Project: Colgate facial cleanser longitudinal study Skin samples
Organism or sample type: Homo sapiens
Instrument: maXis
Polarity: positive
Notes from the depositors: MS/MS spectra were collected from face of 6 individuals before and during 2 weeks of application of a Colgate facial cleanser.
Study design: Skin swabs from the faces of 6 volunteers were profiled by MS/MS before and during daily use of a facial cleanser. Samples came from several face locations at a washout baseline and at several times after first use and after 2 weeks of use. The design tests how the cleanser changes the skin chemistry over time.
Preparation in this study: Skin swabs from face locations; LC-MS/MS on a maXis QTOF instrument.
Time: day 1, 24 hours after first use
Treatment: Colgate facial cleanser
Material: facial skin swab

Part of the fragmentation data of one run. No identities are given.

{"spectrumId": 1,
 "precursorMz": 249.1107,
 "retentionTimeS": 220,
 "Mz": [101.0227, 125.0970, 149.1386, 159.1026, 169.0984, 172.1037, 175.1314, 188.1676, 199.0629, 208.0311, 214.1434, 231.1538, 232.1352, 233.1560, 249.1076],
 "rel": [403, 222, 452, 362, 369, 494, 306, 438, 306, 438, 243, 320, 389, 480, 10000]}

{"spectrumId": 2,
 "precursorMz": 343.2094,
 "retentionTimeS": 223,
 "Mz": [83.0471, 97.1053, 99.0448, 123.0772, 149.1349, 163.0712, 173.1002, 181.0491, 183.1031, 207.1022, 209.1465, 217.1543, 219.0731, 237.1517, 245.0490, 291.2017, 309.1920, 326.0216],
 "rel": [2161, 2039, 2112, 1675, 2136, 2039, 1626, 10000, 2427, 2112, 2476, 1675, 1990, 1844, 1990, 2281, 1844, 2257]}

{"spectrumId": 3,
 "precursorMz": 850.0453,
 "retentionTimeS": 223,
 "Mz": [156.0741, 157.0983, 248.9155, 271.0926, 289.0605, 359.2584, 407.1940, 411.2630, 435.2393, 451.2689, 483.2542, 564.0190, 635.9694, 675.9850, 676.9761, 807.9963, 808.9896, 850.0537],
 "rel": [516, 685, 566, 887, 609, 744, 583, 583, 651, 524, 693, 541, 760, 1766, 820, 10000, 1639, 3381]}

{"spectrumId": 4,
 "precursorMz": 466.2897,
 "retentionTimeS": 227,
 "Mz": [125.0942, 127.0757, 133.0990, 139.0499, 151.0428, 235.1375, 237.1594, 243.1427, 281.1457, 281.1768, 287.1450, 304.1616, 351.1704, 420.2775, 422.3096, 447.2356, 464.2649, 466.2897],
 "rel": [2229, 3833, 1875, 1459, 1459, 1500, 2000, 1375, 1583, 1459, 1292, 1479, 1562, 1687, 1333, 1375, 1896, 10000]}

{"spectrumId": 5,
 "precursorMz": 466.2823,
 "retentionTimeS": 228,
 "Mz": [120.0807, 193.0416, 221.1103, 223.1344, 228.1290, 228.1980, 245.1340, 259.0564, 265.0838, 277.1634, 293.2008, 304.1598, 311.1916, 351.1824, 431.2776, 448.2832, 449.2463, 466.2838],
 "rel": [1318, 1354, 1143, 1335, 1143, 1300, 2583, 1248, 1442, 1300, 1230, 1335, 1160, 1494, 1266, 2338, 1125, 10000]}

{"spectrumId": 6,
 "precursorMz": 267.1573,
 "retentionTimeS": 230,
 "Mz": [111.1163, 121.0992, 128.1207, 132.9775, 171.1107, 175.0712, 191.1301, 231.1353, 244.0981, 249.1511, 250.1456, 254.9949, 265.1419, 267.1536],
 "rel": [1506, 1699, 1534, 1151, 1425, 1534, 1260, 1260, 603, 2192, 1069, 1370, 1781, 10000]}

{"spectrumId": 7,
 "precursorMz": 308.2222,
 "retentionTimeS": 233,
 "Mz": [119.0833, 127.0416, 146.0643, 147.1191, 149.0992, 161.1187, 164.1581, 190.0695, 192.1339, 204.1344, 207.0972, 211.0786, 233.2070, 238.1619, 262.2142, 263.2002, 290.2089, 291.1949],
 "rel": [5054, 9434, 8087, 5390, 6404, 7640, 8087, 7414, 7414, 8309, 6741, 5616, 5279, 4155, 10000, 5842, 8087, 10000]}

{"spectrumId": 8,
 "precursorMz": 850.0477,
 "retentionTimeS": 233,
 "Mz": [123.0461, 179.1098, 200.1212, 227.9354, 245.9413, 299.9331, 319.9427, 325.2274, 391.9283, 505.2504, 543.9553, 563.9727, 583.9648, 675.9755, 808.0009, 808.9932, 809.9997, 850.0473],
 "rel": [474, 459, 555, 439, 414, 434, 701, 444, 444, 444, 530, 535, 994, 1887, 10000, 2472, 479, 3586]}

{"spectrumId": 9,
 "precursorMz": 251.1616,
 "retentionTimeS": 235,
 "Mz": [101.0568, 104.0712, 117.0900, 156.9882, 229.1050, 233.1525, 235.0978, 249.1768, 251.1618],
 "rel": [489, 676, 643, 415, 334, 391, 415, 220, 10000]}

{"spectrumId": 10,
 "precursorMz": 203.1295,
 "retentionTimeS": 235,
 "Mz": [99.0072, 107.0896, 125.0973, 129.0900, 143.1112, 153.0947, 157.0399, 159.1219, 171.0318, 185.1125, 186.1213, 186.2299, 193.0326, 203.1292],
 "rel": [669, 1157, 1383, 623, 510, 703, 828, 828, 623, 1145, 170, 125, 476, 10000]}

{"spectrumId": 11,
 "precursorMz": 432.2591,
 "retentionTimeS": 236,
 "Mz": [95.0480, 113.0630, 131.0864, 169.0846, 170.1204, 175.0825, 211.1296, 223.1736, 228.1306, 244.1519, 257.1906, 281.1410, 293.1905, 293.2118, 395.2436, 397.2906, 414.2398, 432.2544],
 "rel": [3401, 3201, 3000, 3560, 7241, 4441, 3440, 3320, 3640, 4121, 3240, 3040, 3320, 4199, 3201, 3320, 7441, 10000]}

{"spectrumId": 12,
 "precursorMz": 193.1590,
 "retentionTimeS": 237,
 "Mz": [93.0697, 95.0897, 134.0651, 135.1193, 137.0933, 152.1501, 169.9548, 175.0819, 175.1128, 175.1462, 176.1533, 193.1618],
 "rel": [1453, 1959, 2028, 3176, 1487, 2162, 1689, 2230, 1351, 10000, 3953, 5000]}

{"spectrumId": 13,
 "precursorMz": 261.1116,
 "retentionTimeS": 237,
 "Mz": [107.0717, 137.1328, 207.1305, 226.1567, 243.1389, 243.1568, 245.1427, 261.1082],
 "rel": [1287, 490, 333, 490, 534, 490, 1086, 10000]}

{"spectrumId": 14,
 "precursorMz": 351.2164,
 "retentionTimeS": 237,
 "Mz": [109.0644, 153.1270, 161.0927, 167.1439, 176.1461, 180.1448, 191.1417, 197.1118, 209.1178, 211.1354, 218.1717, 223.1395, 251.0925, 252.1251, 253.1456, 275.1655, 349.1992, 351.2206],
 "rel": [611, 1111, 722, 700, 822, 589, 745, 589, 677, 600, 600, 722, 789, 989, 589, 733, 1267, 10000]}

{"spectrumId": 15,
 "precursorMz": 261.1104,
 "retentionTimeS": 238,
 "Mz": [83.0938, 99.0442, 107.0704, 149.1039, 155.1743, 157.1089, 167.1084, 169.0816, 176.0112, 195.1345, 207.1649, 219.1449, 224.1657, 227.1611, 243.1360, 244.0588, 245.1528, 261.1079],
 "rel": [715, 467, 560, 576, 521, 373, 474, 280, 311, 536, 101, 661, 420, 676, 606, 474, 653, 10000]}

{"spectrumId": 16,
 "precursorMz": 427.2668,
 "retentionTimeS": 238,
 "Mz": [80.0523, 91.0410, 105.0709, 109.0632, 111.0869, 143.1027, 151.0998, 151.1305, 163.0734, 173.1345, 183.1102, 266.1544, 294.1866, 309.2199, 311.1736, 364.1147, 409.2311, 427.2648],
 "rel": [1129, 919, 801, 958, 892, 866, 1102, 958, 919, 1102, 1089, 866, 1011, 932, 1588, 880, 801, 10000]}

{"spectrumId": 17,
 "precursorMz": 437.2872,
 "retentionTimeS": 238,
 "Mz": [180.0750, 186.0927, 201.1345, 229.1353, 237.1140, 243.0853, 252.1665, 279.0143, 323.1752, 359.1778, 375.2082, 388.2112, 403.2568, 418.2232, 419.2434, 435.2212, 435.2625, 437.2903],
 "rel": [572, 443, 443, 531, 483, 692, 475, 467, 660, 435, 451, 531, 451, 459, 515, 1208, 2141, 10000]}

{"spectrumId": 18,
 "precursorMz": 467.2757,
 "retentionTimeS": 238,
 "Mz": [95.0471, 127.1115, 183.0999, 208.0684, 208.1274, 213.1429, 236.1252, 245.1395, 249.1188, 251.1203, 263.1629, 350.2064, 413.1096, 417.1621, 451.2913, 465.2490, 465.2827, 467.2719],
 "rel": [962, 947, 1808, 962, 1181, 1254, 977, 1589, 991, 1342, 1166, 947, 977, 1108, 977, 2551, 1691, 10000]}

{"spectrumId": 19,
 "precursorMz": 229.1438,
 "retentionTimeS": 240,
 "Mz": [85.1049, 123.0805, 149.0555, 156.0973, 166.0055, 168.1051, 173.0989, 187.9237, 195.1461, 196.1496, 210.1939, 211.0802, 229.1452],
 "rel": [3015, 2142, 1548, 1627, 2698, 2103, 2380, 1428, 2142, 1904, 2183, 436, 10000]}

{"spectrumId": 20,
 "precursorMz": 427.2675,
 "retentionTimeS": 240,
 "Mz": [93.0725, 95.0883, 99.0413, 146.8995, 157.1011, 171.1192, 204.0893, 207.1088, 241.1522, 244.1589, 308.2307, 325.1120, 327.1899, 349.2104, 371.2137, 389.2178, 395.2725, 427.2709],
 "rel": [2080, 2000, 1707, 2134, 1680, 1974, 1520, 2026, 2134, 1547, 1920, 1493, 2159, 1947, 1813, 1627, 1547, 10000]}

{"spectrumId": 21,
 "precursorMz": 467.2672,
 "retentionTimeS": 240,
 "Mz": [95.0498, 101.0603, 125.0974, 142.1171, 156.0704, 179.1082, 217.0788, 223.1356, 239.1361, 251.1187, 262.1898, 293.1341, 309.1774, 422.2404, 431.2634, 435.2799, 449.2625, 465.2639],
 "rel": [2452, 5440, 2873, 2413, 2413, 2643, 2682, 3332, 2336, 4443, 2221, 2682, 2374, 2643, 2529, 2873, 4787, 10000]}

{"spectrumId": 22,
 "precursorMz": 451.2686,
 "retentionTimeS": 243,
 "Mz": [93.0715, 139.0495, 167.1058, 171.1023, 198.0627, 225.1113, 235.1337, 261.1271, 267.1267, 335.1841, 349.2086, 377.1976, 392.2563, 393.2238, 415.2199, 449.2589, 449.3042, 451.2710],
 "rel": [670, 798, 679, 1331, 715, 642, 1449, 991, 706, 4138, 945, 1055, 706, 1844, 660, 3496, 1284, 10000]}

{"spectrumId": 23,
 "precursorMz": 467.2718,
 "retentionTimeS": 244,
 "Mz": [109.0684, 123.0820, 123.1137, 125.0955, 139.0488, 165.0887, 193.1256, 205.1281, 249.1454, 251.1307, 294.1442, 369.2302, 405.2174, 425.2892, 449.2683, 465.2558, 465.2957, 467.2744],
 "rel": [916, 679, 689, 1161, 1240, 670, 807, 886, 837, 2942, 689, 728, 689, 827, 1210, 2786, 1122, 10000]}

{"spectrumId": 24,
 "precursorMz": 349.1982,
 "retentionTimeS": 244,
 "Mz": [91.0517, 121.1002, 163.1134, 175.0685, 238.1571, 254.1702, 257.1613, 259.1678, 277.2018, 278.2225, 308.8755, 311.1961, 319.1551, 327.1922, 329.2135, 331.1848, 347.1884, 349.1979],
 "rel": [997, 764, 543, 576, 476, 565, 565, 487, 576, 687, 487, 609, 631, 521, 709, 797, 554, 10000]}

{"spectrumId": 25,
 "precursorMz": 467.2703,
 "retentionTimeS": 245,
 "Mz": [121.0386, 139.0560, 167.0716, 193.0847, 209.1614, 211.1628, 242.1624, 251.1233, 285.1521, 309.1671, 409.2213, 413.2256, 423.2385, 448.2275, 449.2609, 450.2709, 465.2527, 467.2714],
 "rel": [1458, 827, 901, 712, 598, 688, 590, 1597, 598, 647, 884, 1171, 581, 770, 2358, 1114, 1605, 10000]}

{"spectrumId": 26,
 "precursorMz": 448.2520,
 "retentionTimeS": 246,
 "Mz": [127.1116, 156.0750, 171.0998, 184.0717, 187.0956, 227.1281, 243.1246, 245.1390, 261.1096, 265.1620, 312.2014, 335.1826, 393.2573, 411.2765, 412.2742, 413.2198, 414.2403, 448.2475],
 "rel": [1932, 2698, 1875, 3494, 1932, 2329, 3154, 3835, 2954, 2074, 2017, 3494, 3381, 10000, 2727, 4346, 2017, 3694]}

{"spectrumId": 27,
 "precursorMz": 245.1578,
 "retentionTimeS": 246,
 "Mz": [97.1008, 118.0537, 125.0939, 143.1008, 167.1424, 169.0925, 175.1104, 189.1113, 191.0712, 198.0945, 199.0921, 209.1485, 213.1127, 226.1805, 227.1449, 245.1570],
 "rel": [833, 659, 766, 632, 551, 1277, 685, 699, 524, 753, 672, 484, 887, 2339, 672, 10000]}

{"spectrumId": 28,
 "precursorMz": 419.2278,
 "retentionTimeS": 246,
 "Mz": [95.0462, 110.0677, 130.0530, 185.1141, 189.1030, 191.0746, 193.0911, 205.0847, 207.0987, 213.1074, 231.1223, 235.0975, 257.1905, 259.1499, 321.1449, 333.1505, 365.2325, 401.2145],
 "rel": [2705, 4626, 2942, 2825, 3176, 2744, 3647, 3411, 2981, 2588, 10000, 3372, 2942, 3020, 3098, 2549, 2471, 6196]}

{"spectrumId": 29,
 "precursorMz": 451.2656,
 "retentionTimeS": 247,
 "Mz": [105.0695, 111.0833, 127.0794, 135.1182, 209.1214, 251.1288, 275.1421, 309.1656, 310.1642, 335.1822, 351.2041, 352.2025, 372.2664, 415.1832, 433.2513, 449.2469, 449.2816, 451.2653],
 "rel": [1110, 967, 1316, 1188, 1473, 1094, 983, 2947, 1110, 1648, 1348, 1284, 1046, 983, 1078, 3962, 2124, 10000]}

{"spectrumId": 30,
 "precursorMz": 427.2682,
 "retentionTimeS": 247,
 "Mz": [95.0484, 101.0639, 117.0926, 141.0853, 144.1096, 179.1049, 195.1433, 252.1374, 271.1538, 291.2003, 377.2712, 395.2731, 409.1599, 411.2337, 412.2389, 425.1583, 425.2541, 425.3103],
 "rel": [7015, 5669, 5819, 5222, 6267, 5222, 7684, 6191, 5895, 5297, 6940, 6789, 6191, 5744, 6267, 5744, 10000, 8729]}

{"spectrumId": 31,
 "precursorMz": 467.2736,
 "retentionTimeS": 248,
 "Mz": [95.0799, 123.0431, 139.0552, 165.0818, 176.1099, 179.0116, 181.1189, 183.1017, 211.1285, 229.1318, 293.2071, 431.2453, 447.2548, 449.2150, 449.2603, 450.2624, 465.2486, 467.2694],
 "rel": [486, 937, 765, 486, 451, 436, 451, 472, 1130, 837, 587, 673, 873, 701, 3406, 1359, 1924, 10000]}

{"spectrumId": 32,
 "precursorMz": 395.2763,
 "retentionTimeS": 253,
 "Mz": [127.0760, 129.0927, 143.1098, 175.0418, 177.0879, 207.1368, 225.1824, 236.1737, 240.1649, 245.1183, 303.1867, 333.2303, 347.2021, 377.2293, 377.2693, 393.1768, 393.2098, 393.2675],
 "rel": [5888, 5726, 5809, 9277, 5888, 5726, 5325, 7098, 6291, 5406, 5325, 5081, 5162, 7098, 8067, 5081, 8308, 10000]}

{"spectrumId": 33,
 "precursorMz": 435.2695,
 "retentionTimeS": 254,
 "Mz": [101.0630, 147.0437, 167.0694, 177.1291, 182.0851, 191.1023, 229.0936, 229.1449, 239.1551, 253.1832, 257.1347, 335.1820, 416.2651, 417.2409, 419.2466, 433.2069, 433.2670, 435.2668],
 "rel": [876, 584, 560, 487, 470, 454, 544, 495, 722, 527, 487, 730, 487, 965, 795, 738, 1054, 10000]}

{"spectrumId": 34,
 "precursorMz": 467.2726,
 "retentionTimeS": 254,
 "Mz": [97.0632, 99.0436, 125.0959, 161.1295, 187.0310, 211.1318, 239.0936, 251.1259, 261.1203, 268.1581, 317.0704, 323.1439, 331.1647, 351.1770, 449.2625, 465.2040, 465.2559, 467.2696],
 "rel": [1289, 2103, 919, 933, 963, 963, 1171, 2281, 1570, 992, 1067, 948, 933, 1497, 3362, 1185, 2089, 10000]}

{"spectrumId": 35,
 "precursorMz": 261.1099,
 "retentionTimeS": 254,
 "Mz": [137.1362, 151.1050, 209.1515, 225.1497, 226.1460, 227.1621, 245.1443, 259.1698, 261.1076],
 "rel": [1301, 533, 502, 878, 878, 706, 1035, 1035, 10000]}

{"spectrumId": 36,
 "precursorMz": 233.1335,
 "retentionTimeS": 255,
 "Mz": [117.0693, 123.0814, 133.1003, 185.1174, 202.0756, 203.0895, 206.1176, 215.1367, 216.1282, 218.1045, 219.1120, 223.1505, 233.1306],
 "rel": [491, 1191, 280, 374, 1052, 1940, 397, 1963, 748, 1028, 1145, 1145, 10000]}

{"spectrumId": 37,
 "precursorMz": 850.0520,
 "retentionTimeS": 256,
 "Mz": [106.0571, 181.0629, 207.0603, 209.0788, 266.9359, 319.9360, 409.9509, 415.2235, 431.9513, 449.2884, 485.3249, 583.9761, 592.0065, 655.9706, 675.9849, 808.0007, 809.0056, 850.0591],
 "rel": [891, 777, 844, 1327, 929, 834, 825, 1052, 692, 682, 881, 872, 739, 692, 2142, 10000, 1271, 3242]}

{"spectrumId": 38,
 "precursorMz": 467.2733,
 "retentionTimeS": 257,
 "Mz": [99.0417, 121.0423, 125.0973, 181.0803, 190.1176, 193.1219, 251.0136, 267.1266, 289.1387, 297.1913, 433.2549, 447.2475, 447.2943, 449.2705, 452.2755, 465.2517, 465.2917, 467.2745],
 "rel": [1708, 1786, 1133, 1087, 1149, 1087, 1428, 1242, 1583, 1087, 1646, 1180, 1041, 4861, 1102, 2190, 1242, 10000]}

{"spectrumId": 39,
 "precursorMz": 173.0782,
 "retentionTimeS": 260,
 "Mz": [105.0366, 173.0780],
 "rel": [1288, 10000]}

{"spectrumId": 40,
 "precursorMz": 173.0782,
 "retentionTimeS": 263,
 "Mz": [125.1308, 132.0033, 145.0713, 148.9746, 158.0723, 173.0789],
 "rel": [2434, 1571, 1204, 759, 1910, 10000]}

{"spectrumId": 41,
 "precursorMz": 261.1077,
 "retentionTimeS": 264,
 "Mz": [111.1190, 117.0539, 177.0538, 183.1362, 187.1117, 190.1258, 197.0574, 204.1398, 207.1416, 217.1423, 243.0890, 245.1778, 259.1650, 261.1059],
 "rel": [1038, 1003, 952, 1428, 1021, 816, 681, 986, 1105, 578, 1190, 901, 697, 10000]}

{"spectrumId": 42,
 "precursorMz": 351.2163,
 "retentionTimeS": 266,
 "Mz": [93.0708, 177.1269, 181.1254, 184.1080, 185.1339, 189.0898, 189.1287, 211.0585, 211.1333, 249.0723, 267.1043, 273.1897, 309.2031, 318.1934, 333.1958, 349.1998, 349.2684, 351.2113],
 "rel": [1858, 1504, 1770, 1741, 1416, 1564, 1622, 1416, 2065, 2360, 1918, 2242, 1711, 1534, 1829, 4424, 2124, 10000]}

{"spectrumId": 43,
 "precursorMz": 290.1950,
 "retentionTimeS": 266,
 "Mz": [93.0696, 107.0689, 113.0608, 182.1281, 189.1120, 201.1279, 227.1269, 228.1333, 235.2181, 253.2169, 255.1617, 256.1599, 257.1633, 264.1319, 271.1699, 271.2309, 272.1732, 273.1826],
 "rel": [2288, 2222, 1732, 2124, 2222, 2026, 3071, 1732, 2810, 3464, 10000, 2288, 2222, 2418, 2681, 4019, 4805, 2418]}

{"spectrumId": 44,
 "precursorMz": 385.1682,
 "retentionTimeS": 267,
 "Mz": [97.0985, 109.0992, 117.0736, 124.1205, 125.1328, 140.0785, 152.0809, 167.0823, 171.1041, 173.1346, 177.0553, 193.1225, 218.0668, 225.0463, 245.1929, 259.0585, 279.2216, 367.2877],
 "rel": [6401, 7500, 8398, 5400, 10000, 6899, 6099, 6401, 8901, 8999, 5698, 6401, 5200, 6899, 5498, 6099, 7202, 5298]}

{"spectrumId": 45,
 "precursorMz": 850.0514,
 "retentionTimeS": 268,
 "Mz": [137.0639, 163.0402, 223.1304, 299.0888, 313.1516, 328.9808, 341.1505, 350.2401, 451.9622, 473.2383, 543.9662, 563.9614, 655.9723, 675.9719, 694.0121, 807.9970, 809.0048, 850.0396],
 "rel": [550, 541, 574, 533, 574, 533, 583, 541, 558, 665, 1420, 796, 607, 1223, 574, 10000, 1903, 4946]}

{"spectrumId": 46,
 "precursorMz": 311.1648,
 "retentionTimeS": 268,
 "Mz": [127.0695, 148.1183, 151.0808, 165.1228, 179.1089, 189.1227, 193.1566, 247.1625, 259.1632, 270.0435, 275.1933, 277.1717, 291.1989, 293.2133, 294.2052, 295.1963, 309.2129, 311.1627],
 "rel": [268, 277, 209, 379, 209, 294, 234, 217, 239, 349, 256, 222, 443, 1005, 303, 217, 669, 10000]}

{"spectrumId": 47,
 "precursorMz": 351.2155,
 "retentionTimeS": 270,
 "Mz": [131.0714, 140.0668, 151.1126, 163.1475, 173.1190, 174.1293, 183.0648, 208.0999, 219.1018, 265.1419, 289.1858, 317.1350, 330.3242, 333.2036, 335.2267, 349.2010, 349.2657, 351.2131],
 "rel": [1674, 1404, 1096, 1904, 1981, 1000, 1192, 1270, 1615, 1289, 1115, 1115, 1192, 2019, 1000, 5327, 1289, 10000]}

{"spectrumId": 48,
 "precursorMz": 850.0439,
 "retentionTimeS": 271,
 "Mz": [125.0578, 129.0743, 153.0934, 170.1142, 237.1282, 279.1719, 303.1720, 308.1835, 313.0873, 313.2103, 320.9215, 331.1282, 370.9669, 432.9435, 523.2460, 675.9956, 695.9888, 808.0054],
 "rel": [883, 807, 870, 1047, 820, 1097, 845, 1147, 845, 946, 845, 845, 1753, 807, 807, 2371, 833, 10000]}

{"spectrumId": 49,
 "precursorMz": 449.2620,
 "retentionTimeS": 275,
 "Mz": [123.0825, 139.1152, 149.0566, 155.0678, 157.0912, 161.0560, 183.0970, 189.0592, 192.1098, 207.1259, 227.1340, 243.1657, 369.2222, 417.2285, 431.2096, 433.2691, 447.2903, 449.2605],
 "rel": [1268, 1283, 879, 1124, 937, 864, 951, 966, 1254, 980, 1946, 1283, 894, 980, 951, 1959, 1512, 10000]}

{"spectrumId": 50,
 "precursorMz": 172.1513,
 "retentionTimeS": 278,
 "Mz": [99.0840, 104.0739, 113.0962, 128.1103, 142.1262, 143.1357, 144.1283, 156.1366, 168.1370, 170.1453],
 "rel": [1735, 1946, 693, 10000, 1252, 1772, 1041, 1619, 1272, 2389]}

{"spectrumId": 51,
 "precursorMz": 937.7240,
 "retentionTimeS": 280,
 "Mz": [240.2316, 241.2351, 343.2954, 344.3013, 685.5817, 686.5892],
 "rel": [10000, 1871, 4431, 914, 4065, 1661]}

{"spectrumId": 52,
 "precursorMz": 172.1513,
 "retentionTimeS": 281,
 "Mz": [114.0916, 126.0897, 128.0654, 128.1069, 142.1239, 161.1317, 168.1366, 169.1431, 170.1523],
 "rel": [2345, 2389, 3628, 10000, 3142, 1903, 2610, 3054, 1106]}

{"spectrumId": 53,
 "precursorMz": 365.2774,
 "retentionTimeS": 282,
 "Mz": [83.0756, 138.1249, 161.1383, 175.1541, 181.1243, 187.1120, 193.1155, 240.2384, 241.2410, 262.2176, 266.1726, 283.0267, 307.2647, 308.2562, 332.1942, 347.2233, 359.1041, 365.2736],
 "rel": [710, 834, 884, 909, 735, 598, 934, 1805, 922, 1083, 685, 423, 1146, 523, 560, 623, 473, 10000]}

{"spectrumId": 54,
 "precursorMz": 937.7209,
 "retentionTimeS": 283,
 "Mz": [115.0556, 240.1068, 240.2310, 241.2325, 242.2341, 305.1736, 317.1747, 343.2972, 344.2938, 685.5764, 686.5700, 687.5929],
 "rel": [511, 403, 10000, 1774, 445, 541, 523, 2627, 1414, 3210, 740, 511]}

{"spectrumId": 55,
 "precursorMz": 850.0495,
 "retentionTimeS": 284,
 "Mz": [248.9207, 319.9317, 471.9659, 543.9626, 655.9716, 675.9852, 808.0013, 808.9996, 850.0471],
 "rel": [481, 517, 456, 638, 453, 732, 10000, 1855, 2734]}

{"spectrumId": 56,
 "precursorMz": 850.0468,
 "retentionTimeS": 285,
 "Mz": [319.9274, 543.9570, 563.9566, 675.9798, 807.9942, 809.0004, 850.0395],
 "rel": [479, 684, 638, 1236, 10000, 2546, 4316]}

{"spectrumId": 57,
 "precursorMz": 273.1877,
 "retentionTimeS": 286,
 "Mz": [99.0401, 101.0595, 107.0687, 109.1095, 113.1371, 117.0552, 133.1005, 181.0820, 189.1634, 191.1881, 195.1974, 232.2081, 245.1963, 246.2028, 255.1286, 255.1722, 271.1439, 273.1893],
 "rel": [262, 495, 398, 97, 330, 370, 699, 233, 205, 290, 353, 74, 1365, 370, 387, 637, 216, 10000]}

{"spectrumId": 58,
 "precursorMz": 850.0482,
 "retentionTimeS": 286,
 "Mz": [299.9265, 523.9562, 583.9739, 655.9883, 675.9850, 807.9996, 809.0086, 850.0479],
 "rel": [473, 433, 465, 473, 1914, 10000, 1550, 3289]}

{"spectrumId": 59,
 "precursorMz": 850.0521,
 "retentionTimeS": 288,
 "Mz": [165.0562, 167.1066, 248.9185, 325.1057, 368.9910, 409.2572, 431.9536, 523.9629, 543.9523, 544.9705, 563.9649, 647.3866, 675.9828, 807.9982, 808.9958, 847.4506, 848.4869, 850.0499],
 "rel": [591, 520, 1104, 717, 638, 544, 788, 638, 906, 536, 772, 552, 2120, 10000, 1592, 701, 544, 4106]}

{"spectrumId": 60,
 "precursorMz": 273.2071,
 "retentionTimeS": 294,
 "Mz": [117.0599, 119.0509, 123.1208, 141.0847, 171.1223, 179.1768, 195.1401, 199.0947, 237.1489, 239.1933, 240.2276, 255.1862, 271.2674],
 "rel": [9078, 8000, 9227, 10000, 6613, 8149, 6922, 7688, 6613, 7844, 8922, 8000, 7535]}

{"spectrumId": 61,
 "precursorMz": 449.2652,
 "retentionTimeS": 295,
 "Mz": [97.0999, 109.1007, 121.0384, 153.0888, 175.1101, 192.1126, 193.1224, 226.1101, 227.1239, 227.1463, 245.1368, 249.1860, 259.1538, 373.2038, 429.2492, 431.2587, 432.2450, 449.2639],
 "rel": [2390, 1305, 1288, 1136, 1339, 1152, 3662, 1204, 2085, 1915, 4033, 1254, 2627, 1356, 2373, 2491, 2781, 10000]}

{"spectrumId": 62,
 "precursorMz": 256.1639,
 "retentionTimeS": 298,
 "Mz": [87.0845, 97.1045, 101.0641, 112.1218, 119.0843, 121.1009, 135.1262, 183.1304, 195.1717, 197.1205, 209.1186, 209.1979, 215.2042, 223.1354, 227.1323, 237.1331, 237.2242, 238.1577],
 "rel": [1520, 1472, 1164, 1544, 1687, 2162, 1520, 1354, 1924, 1259, 1426, 1331, 1426, 3374, 10000, 2162, 5010, 1805]}

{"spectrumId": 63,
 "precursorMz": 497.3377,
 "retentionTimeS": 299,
 "Mz": [91.0523, 99.0442, 134.0883, 143.1172, 149.1038, 171.1375, 172.1415, 184.0658, 209.1135, 251.1508, 267.1564, 275.1509, 277.1732, 307.1858, 425.3102, 494.3460, 495.2924, 495.3099],
 "rel": [648, 1087, 703, 694, 694, 10000, 2137, 676, 685, 813, 913, 657, 913, 1525, 822, 740, 786, 986]}

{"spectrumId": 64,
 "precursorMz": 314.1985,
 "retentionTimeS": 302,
 "Mz": [85.1062, 99.1205, 113.0958, 149.0625, 150.0603, 161.0886, 165.1316, 195.1374, 197.1170, 217.2151, 218.2217, 225.1643, 234.2411, 235.2481, 280.2668, 294.2106, 297.2072, 298.2710],
 "rel": [925, 941, 806, 3298, 865, 911, 1045, 970, 806, 10000, 4165, 776, 9717, 1865, 3999, 970, 746, 1075]}

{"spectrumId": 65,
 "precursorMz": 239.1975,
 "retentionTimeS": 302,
 "Mz": [99.0844, 105.0351, 117.0906, 163.0773, 164.0766, 165.1242, 180.1310, 205.1286, 221.1160, 239.1969],
 "rel": [1228, 2278, 2139, 1782, 772, 1129, 1030, 950, 555, 10000]}

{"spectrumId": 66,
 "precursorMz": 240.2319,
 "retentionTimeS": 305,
 "Mz": [124.1171, 125.0978, 133.0878, 137.1318, 153.0864, 163.0737, 165.1667, 178.0946, 205.1997, 220.2157, 223.2005, 240.2326],
 "rel": [705, 558, 1157, 851, 784, 239, 1077, 1250, 1037, 838, 518, 10000]}

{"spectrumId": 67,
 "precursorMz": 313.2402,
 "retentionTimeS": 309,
 "Mz": [105.0285, 119.0839, 139.1152, 149.0593, 161.1337, 165.1265, 173.1114, 179.1436, 221.1171, 234.2430, 249.2156, 252.2052, 269.1736, 277.1887, 277.2341, 278.2251, 279.2222, 295.2267],
 "rel": [2742, 2260, 2778, 10000, 4741, 2074, 1888, 1888, 2037, 1926, 2629, 2444, 1963, 2888, 2778, 2815, 2888, 9668]}

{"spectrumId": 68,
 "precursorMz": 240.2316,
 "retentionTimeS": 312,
 "Mz": [99.0434, 106.0365, 109.1006, 135.1197, 137.1304, 149.0853, 163.0771, 164.0844, 165.0167, 177.1252, 193.1258, 195.1356, 205.2061, 207.1424, 240.2352],
 "rel": [412, 504, 1069, 321, 1084, 1145, 840, 825, 1221, 718, 825, 886, 870, 1069, 10000]}

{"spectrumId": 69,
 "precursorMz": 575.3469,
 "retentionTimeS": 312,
 "Mz": [107.0846, 109.0597, 148.0875, 180.0759, 185.1385, 189.1105, 193.0813, 193.1205, 205.1206, 245.1507, 247.1265, 299.1658, 300.1703, 301.1710, 325.2184, 443.3026, 554.2993, 555.3385],
 "rel": [654, 525, 756, 544, 581, 535, 535, 839, 673, 608, 608, 10000, 2083, 1337, 544, 599, 544, 599]}

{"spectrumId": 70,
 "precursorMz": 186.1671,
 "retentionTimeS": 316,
 "Mz": [100.0740, 107.0676, 109.1000, 112.0724, 114.0899, 128.1073, 129.1085, 137.0889, 142.1224, 143.0793, 156.1360, 168.1346, 170.1478, 182.1594, 183.1477, 186.1654],
 "rel": [2340, 1537, 1512, 1442, 1915, 10000, 1229, 1418, 4539, 875, 1820, 1088, 1797, 1252, 1158, 4729]}

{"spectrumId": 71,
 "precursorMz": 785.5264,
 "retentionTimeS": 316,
 "Mz": [127.1137, 135.0777, 160.1213, 175.1477, 231.1212, 231.1696, 268.2621, 269.2715, 270.2704, 349.2114, 371.3249, 372.3331, 372.3708, 373.2138, 467.3224, 747.9848],
 "rel": [770, 660, 465, 423, 406, 482, 8081, 2327, 432, 516, 10000, 1903, 423, 406, 550, 474]}

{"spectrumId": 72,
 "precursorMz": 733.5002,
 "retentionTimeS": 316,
 "Mz": [268.2638, 269.2666, 290.2429, 335.2994, 371.3276, 372.3211, 393.3055, 394.3064],
 "rel": [9531, 2532, 578, 964, 6641, 790, 10000, 2198]}

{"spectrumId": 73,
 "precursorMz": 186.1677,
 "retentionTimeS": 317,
 "Mz": [100.0739, 107.0844, 114.1051, 125.0961, 128.1056, 129.1052, 140.1077, 142.1252, 156.1382, 157.1191, 170.1572, 184.1666, 186.1643],
 "rel": [3591, 2517, 369, 3457, 3457, 3926, 1846, 1846, 1711, 2383, 1812, 1812, 10000]}

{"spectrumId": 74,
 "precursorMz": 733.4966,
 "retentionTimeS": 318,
 "Mz": [95.0481, 143.1037, 163.0790, 177.0526, 193.1243, 268.2640, 269.2631, 291.2000, 293.1726, 327.1607, 346.2108, 371.3260, 393.3100, 394.3064, 640.3640, 641.3294, 661.4916, 730.4382],
 "rel": [1016, 1049, 968, 5259, 1339, 5469, 1597, 1049, 1581, 1936, 1032, 7144, 10000, 2194, 1404, 968, 1339, 1049]}
